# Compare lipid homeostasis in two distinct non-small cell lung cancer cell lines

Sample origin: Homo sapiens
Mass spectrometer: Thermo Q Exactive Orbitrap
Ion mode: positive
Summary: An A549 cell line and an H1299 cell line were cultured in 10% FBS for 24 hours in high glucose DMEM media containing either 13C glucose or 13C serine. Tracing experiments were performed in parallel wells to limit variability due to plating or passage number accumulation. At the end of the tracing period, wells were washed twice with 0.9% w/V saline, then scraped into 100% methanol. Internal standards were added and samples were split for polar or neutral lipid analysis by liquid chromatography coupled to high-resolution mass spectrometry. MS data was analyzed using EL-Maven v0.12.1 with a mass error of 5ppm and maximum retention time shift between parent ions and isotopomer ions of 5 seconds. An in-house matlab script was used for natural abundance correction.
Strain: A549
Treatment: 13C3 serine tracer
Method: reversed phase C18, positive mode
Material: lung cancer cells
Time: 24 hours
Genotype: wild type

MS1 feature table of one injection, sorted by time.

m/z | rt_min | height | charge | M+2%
1497.9759 | 16.69 | 2.7e5 | 1 | 56
670.6337 | 16.70 | 3.3e5 | - | -
479.4820 | 16.71 | 3.6e5 | 1 | -
725.6215 | 16.71 | 2.6e5 | - | -
675.5892 | 16.73 | 4.8e5 | 1 | -
635.5972 | 16.73 | 3.7e5 | 1 | -
838.7860 | 16.79 | 2.8e5 | - | -
643.5854 | 16.79 | 2.8e5 | - | -
934.7894 | 16.80 | 2.4e5 | - | -
995.3312 | 16.80 | 2.2e5 | 1 | -
994.3296 | 16.80 | 2.1e5 | - | -
423.2953 | 16.81 | 2.0e5 | - | -
922.7240 | 16.83 | 1.3e6 | 1 | 23
928.8329 | 16.84 | 8.0e5 | 1 | -
207.0323 | 16.84 | 5.9e5 | - | -
981.8511 | 16.84 | 3.0e5 | 1 | -
696.6497 | 16.86 | 7.0e5 | 1 | 16
1447.9602 | 16.86 | 2.4e5 | 1 | -
830.4194 | 16.87 | 1.6e6 | 1 | 16
780.7074 | 16.87 | 1.1e6 | 1 | -
661.6164 | 16.87 | 9.3e5 | 1 | -
896.4491 | 16.87 | 6.9e5 | 1 | -
1425.9780 | 16.87 | 6.4e5 | 1 | 46
1404.9996 | 16.87 | 6.1e5 | 1 | 20
577.5190 | 16.87 | 5.8e5 | 1 | -
768.7073 | 16.87 | 5.8e5 | 1 | -
785.6621 | 16.87 | 4.6e5 | 1 | 22
824.6926 | 16.87 | 2.6e5 | 1 | -
823.6804 | 16.87 | 2.4e5 | - | -
1463.9927 | 16.87 | 2.1e5 | - | -
665.5695 | 16.89 | 1.3e6 | - | -
930.8366 | 16.89 | 2.7e5 | - | -
913.7752 | 16.89 | 2.1e5 | 1 | -
916.8318 | 16.89 | 2.0e5 | - | -
827.7100 | 16.92 | 7.1e5 | 1 | 20
357.3180 | 16.92 | 6.2e5 | - | -
1403.9960 | 16.92 | 6.2e5 | - | -
810.7547 | 16.92 | 6.0e5 | 1 | 17
457.3885 | 16.92 | 4.2e5 | - | -
933.7887 | 16.92 | 3.5e5 | - | -
980.8534 | 16.92 | 2.9e5 | - | -
680.6907 | 16.92 | 2.4e5 | 1 | 35
1464.9980 | 16.92 | 2.3e5 | 1 | -
773.6619 | 16.92 | 2.2e5 | - | -
926.7575 | 16.93 | 7.0e5 | 1 | 20
746.7010 | 16.93 | 2.4e5 | 1 | -
505.4975 | 16.94 | 4.7e5 | 1 | -
724.7180 | 16.94 | 4.2e5 | 1 | -
527.4799 | 16.94 | 2.2e5 | - | -
822.7549 | 16.97 | 1.6e6 | 1 | -
979.8500 | 16.97 | 5.1e5 | - | -
883.8253 | 16.97 | 4.0e5 | - | -
815.7094 | 16.97 | 2.6e5 | 1 | -
366.1084 | 17.02 | 2.1e6 | - | -
887.8387 | 17.02 | 1.0e6 | - | -
886.8352 | 17.02 | 6.3e5 | - | -
901.8851 | 17.02 | 4.0e5 | - | -
818.7234 | 17.02 | 4.0e5 | - | -
884.8285 | 17.02 | 3.8e5 | - | -
895.8050 | 17.02 | 3.0e5 | - | -
1250.1372 | 17.02 | 2.8e5 | 1 | 50
897.8111 | 17.02 | 2.5e5 | - | -
898.8156 | 17.05 | 2.8e5 | - | -
899.8787 | 17.08 | 4.8e5 | 1 | -
898.8751 | 17.08 | 3.8e5 | - | -
882.8225 | 17.08 | 3.7e5 | - | -
891.7891 | 17.08 | 2.5e5 | - | -
984.8074 | 17.08 | 2.4e5 | - | -
876.8020 | 17.09 | 1.8e6 | 1 | -
891.8524 | 17.09 | 9.2e5 | 1 | -
888.8418 | 17.09 | 7.6e5 | - | -
890.8496 | 17.09 | 7.2e5 | - | -
882.7606 | 17.09 | 4.7e5 | - | -
894.8617 | 17.09 | 4.2e5 | - | -
902.8878 | 17.12 | 2.5e5 | - | -
1430.0121 | 17.13 | 1.2e6 | 1 | -
889.8454 | 17.13 | 1.1e6 | - | -
603.5344 | 17.13 | 1.1e6 | 1 | -
978.8489 | 17.13 | 6.2e5 | - | -
895.8654 | 17.13 | 5.8e5 | 1 | 95
1473.9763 | 17.13 | 3.5e5 | - | -
886.7763 | 17.13 | 2.6e5 | - | -
1447.0389 | 17.13 | 2.6e5 | - | -
575.5031 | 17.15 | 1.1e6 | 1 | -
727.6209 | 17.15 | 6.2e5 | - | -
904.8332 | 17.15 | 2.7e5 | - | -
1451.9940 | 17.16 | 1.2e6 | 1 | 44
885.8321 | 17.16 | 6.9e5 | - | -
722.6656 | 17.16 | 5.9e5 | 1 | -
892.7940 | 17.16 | 4.6e5 | 1 | 102
890.7854 | 17.16 | 3.2e5 | - | -
983.8032 | 17.16 | 2.5e5 | - | -
906.8428 | 17.16 | 2.3e5 | 1 | -
883.7723 | 17.18 | 1.6e6 | 1 | 30
881.7571 | 17.18 | 7.8e5 | - | -
893.8591 | 17.18 | 6.9e5 | - | -
896.8077 | 17.18 | 4.2e5 | - | -
1474.9793 | 17.18 | 3.6e5 | - | -
1448.0419 | 17.18 | 3.0e5 | 1 | -
675.6052 | 17.18 | 2.2e5 | - | -
848.7722 | 17.18 | 2.1e5 | - | -
819.7270 | 17.18 | 2.0e5 | - | -
728.6249 | 17.19 | 2.9e5 | - | -
903.8921 | 17.19 | 2.8e5 | - | -
1495.9584 | 17.19 | 2.4e5 | 1 | 48
807.7269 | 17.19 | 2.3e5 | - | -
325.1127 | 17.21 | 2.3e5 | - | -
806.7234 | 17.24 | 4.1e5 | - | -
899.7471 | 17.25 | 3.4e5 | - | -
493.4975 | 17.25 | 2.4e5 | 1 | -
794.7234 | 17.25 | 2.4e5 | - | -
811.6780 | 17.25 | 2.2e5 | 1 | -
329.1936 | 17.27 | 4.6e5 | 1 | -
268.9982 | 17.31 | 1.4e6 | - | -
226.9878 | 17.39 | 3.1e5 | - | -
228.9834 | 17.42 | 2.6e5 | - | -
381.0791 | 17.45 | 4.1e5 | - | -
507.0368 | 17.47 | 2.4e5 | 1 | -
448.7828 | 17.48 | 2.4e5 | - | -
306.8514 | 17.49 | 9.2e5 | - | -
426.8009 | 17.49 | 4.5e5 | - | -
546.7504 | 17.50 | 3.1e5 | - | -
666.6989 | 17.50 | 2.2e5 | - | -
605.0040 | 17.50 | 2.1e5 | - | -
485.0546 | 17.51 | 3.2e5 | - | -
724.9535 | 17.51 | 2.4e5 | - | -
1364.4159 | 17.53 | 2.6e5 | - | -
1246.4631 | 17.54 | 2.5e5 | - | -
1140.4890 | 17.55 | 2.5e5 | - | -
742.6852 | 17.56 | 1.1e6 | - | -
1004.5664 | 17.56 | 1.1e6 | - | -
1124.5164 | 17.56 | 8.5e5 | - | -
1244.4660 | 17.56 | 4.8e5 | 1 | -
1006.5634 | 17.56 | 4.4e5 | - | -
1126.5132 | 17.56 | 3.9e5 | - | -
786.6491 | 17.56 | 2.4e5 | - | -
616.7187 | 17.56 | 2.0e5 | - | -
764.6672 | 17.57 | 2.0e6 | 1 | -
622.7357 | 17.57 | 1.3e6 | - | -
982.5847 | 17.57 | 6.9e5 | - | -
406.8138 | 17.57 | 3.6e5 | - | -
862.6347 | 17.57 | 3.4e5 | - | -
886.6135 | 17.57 | 3.3e5 | - | -
998.5552 | 17.57 | 3.3e5 | - | -
293.0976 | 17.57 | 3.0e5 | - | -
984.5815 | 17.57 | 3.0e5 | - | -
737.7296 | 17.57 | 2.4e5 | - | -
878.6027 | 17.57 | 2.2e5 | - | -
264.8835 | 17.57 | 2.0e5 | - | -
262.8877 | 17.57 | 2.1e6 | - | -
660.6912 | 17.57 | 3.7e5 | 1 | 33
376.8198 | 17.57 | 2.0e5 | - | -
278.8615 | 17.57 | 2.0e5 | - | -
382.8368 | 17.58 | 2.1e6 | - | -
284.8696 | 17.58 | 1.8e6 | - | -
644.7176 | 17.58 | 1.8e6 | 1 | 23
239.1059 | 17.58 | 1.1e6 | 1 | 5
420.7932 | 17.58 | 4.7e5 | - | -
526.7636 | 17.58 | 4.1e5 | - | -
744.6815 | 17.58 | 3.7e5 | - | -
760.5854 | 17.58 | 3.0e5 | 1 | -
384.8319 | 17.58 | 2.9e5 | - | -
584.7429 | 17.58 | 2.7e5 | 1 | -
504.7815 | 17.58 | 2.6e5 | - | -
300.8432 | 17.58 | 2.3e5 | - | -
524.7684 | 17.59 | 2.6e6 | - | -
502.7863 | 17.59 | 1.7e6 | - | -
884.6167 | 17.59 | 1.1e6 | 1 | -
766.6635 | 17.59 | 5.9e5 | - | -
758.6564 | 17.59 | 3.9e5 | - | -
817.5675 | 17.59 | 3.3e5 | - | -
624.7316 | 17.59 | 2.9e5 | - | -
638.7076 | 17.59 | 2.8e5 | - | -
704.6923 | 17.59 | 2.7e5 | 1 | -
857.6796 | 17.59 | 2.1e5 | - | -
900.5892 | 17.60 | 2.9e5 | 1 | 48
793.5692 | 17.60 | 2.9e6 | 1 | -
791.5592 | 17.60 | 1.2e6 | 1 | -
790.5594 | 17.60 | 1.2e6 | - | -
605.5503 | 17.60 | 5.3e5 | 1 | 11
780.6403 | 17.60 | 4.7e5 | - | -
540.7427 | 17.60 | 4.4e5 | - | -
1020.5393 | 17.60 | 3.6e5 | - | -
763.5300 | 17.60 | 2.9e5 | 1 | -
789.5457 | 17.60 | 2.0e5 | - | -
815.5531 | 17.61 | 9.3e5 | - | -
813.5434 | 17.61 | 3.2e5 | 1 | -
762.5281 | 17.61 | 3.1e5 | - | -
812.5428 | 17.61 | 3.1e5 | - | -
617.7802 | 17.61 | 2.9e5 | - | -
577.5189 | 17.61 | 2.5e5 | 1 | -
977.6288 | 17.62 | 2.7e5 | - | -
765.5381 | 17.63 | 9.1e5 | 1 | -
795.5757 | 17.63 | 4.3e5 | - | -
518.7605 | 17.63 | 2.8e5 | - | -
839.5540 | 17.63 | 2.6e5 | - | -
398.8126 | 17.63 | 2.4e5 | - | -
497.8308 | 17.63 | 2.1e5 | - | -
816.5554 | 17.64 | 4.1e5 | - | -
306.0751 | 17.68 | 2.2e5 | - | -
309.0944 | 17.70 | 2.8e5 | - | -
340.0806 | 17.71 | 2.1e5 | - | -
308.0907 | 17.72 | 2.1e6 | - | -
310.0973 | 17.72 | 1.5e6 | - | -
262.0506 | 17.82 | 5.2e5 | - | -
344.0588 | 17.86 | 2.1e5 | - | -
330.0729 | 17.96 | 2.5e5 | 1 | -
206.0555 | 18.13 | 2.3e5 | - | -
237.0788 | 18.55 | 4.3e5 | - | -
303.0541 | 18.85 | 2.1e5 | - | -
210.0107 | 18.90 | 2.1e5 | 1 | -
229.0185 | 18.94 | 3.0e5 | - | -
300.0760 | 18.98 | 2.5e5 | - | -
226.0413 | 19.02 | 1.3e6 | - | -
229.0009 | 19.02 | 3.2e5 | - | -
227.0391 | 19.07 | 1.1e6 | - | -
209.0114 | 19.11 | 1.3e6 | - | -
369.3507 | 19.14 | 5.2e5 | - | -
227.0216 | 19.21 | 2.7e6 | - | -
282.0504 | 19.21 | 2.6e6 | - | -
284.0469 | 19.24 | 2.3e5 | - | -
228.0207 | 19.32 | 4.0e5 | - | -
302.0562 | 19.33 | 5.5e5 | - | -
207.0321 | 19.34 | 1.6e6 | - | -
210.9905 | 19.34 | 2.4e5 | - | -
283.0473 | 19.36 | 1.7e6 | - | -
225.0593 | 19.41 | 2.4e6 | - | -
208.0314 | 19.51 | 2.5e5 | - | -
226.0586 | 19.54 | 2.3e5 | - | -
283.0301 | 19.61 | 4.4e5 | - | -
383.3147 | 19.67 | 6.6e5 | - | -
411.3460 | 19.83 | 5.7e5 | - | -
381.0808 | 20.06 | 1.6e6 | - | -
344.9855 | 20.06 | 9.1e5 | - | -
262.9819 | 20.06 | 4.1e5 | - | -
356.0760 | 20.06 | 2.7e5 | - | -
256.9646 | 20.07 | 2.3e6 | - | -
274.9752 | 20.07 | 2.2e6 | - | -
298.9544 | 20.07 | 2.8e5 | - | -
793.5702 | 20.07 | 2.4e5 | - | -
282.0417 | 20.09 | 4.2e5 | - | -
338.9676 | 20.09 | 5.4e5 | - | -
374.9388 | 20.09 | 3.4e5 | - | -
292.9859 | 20.10 | 4.2e5 | - | -
600.5202 | 20.21 | 3.9e5 | 1 | -
572.4888 | 20.21 | 3.5e5 | 1 | -
365.1054 | 20.32 | 1.3e6 | 1 | -
237.0788 | 20.37 | 3.9e5 | - | -
283.0534 | 22.99 | 2.0e5 | - | -
